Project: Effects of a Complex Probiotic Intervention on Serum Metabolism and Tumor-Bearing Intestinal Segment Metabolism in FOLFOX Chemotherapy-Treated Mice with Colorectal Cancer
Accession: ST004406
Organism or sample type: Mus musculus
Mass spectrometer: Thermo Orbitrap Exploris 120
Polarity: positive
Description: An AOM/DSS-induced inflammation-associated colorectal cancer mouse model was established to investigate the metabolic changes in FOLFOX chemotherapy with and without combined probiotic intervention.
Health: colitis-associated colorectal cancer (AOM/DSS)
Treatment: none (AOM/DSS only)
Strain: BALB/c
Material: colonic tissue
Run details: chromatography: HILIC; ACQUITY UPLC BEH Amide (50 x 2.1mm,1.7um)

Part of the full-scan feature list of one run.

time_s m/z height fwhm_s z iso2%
232 235.129 1.8e5 9 - -
232 401.214 1.4e5 4 - -
232 370.052 9.6e4 4 - -
233 129.102 4.3e5 47 - -
233 348.070 3.9e5 6 - -
233 276.156 3.0e5 4 - -
233 270.145 2.4e5 10 - -
233 278.076 1.8e5 5 - -
233 287.171 1.3e5 3 - -
233 197.101 1.0e5 15 - -
233 97.051 8.9e4 15 - -
233 222.014 1.4e6 3 - -
233 243.995 1.3e6 2 - -
233 157.083 1.2e6 16 - -
233 192.098 3.4e5 7 - -
233 272.171 3.2e5 7 - -
233 124.024 3.1e5 53 - -
233 140.118 2.7e5 52 - -
234 144.927 2.3e5 13 - -
234 352.055 1.7e5 9 - -
234 296.087 1.5e5 5 - -
235 235.092 4.8e5 4 - -
235 330.073 4.3e5 22 - -
235 293.044 3.3e5 3 - -
235 316.150 3.2e5 3 - -
235 329.007 9.5e4 12 - -
236 276.119 1.0e6 3 - -
236 217.082 3.6e5 3 - -
236 298.101 2.3e5 3 - -
236 218.077 2.1e5 3 1 -
236 78.956 2.0e5 17 - -
236 160.901 1.5e5 13 - -
236 386.008 1.3e5 4 - -
236 302.146 1.1e5 3 - -
236 180.904 9.7e4 14 - -
236 304.017 1.5e6 5 1 -
236 165.051 1.4e6 56 - -
236 298.009 6.4e5 5 - -
236 181.028 6.1e5 77 - -
236 319.991 6.0e5 5 - -
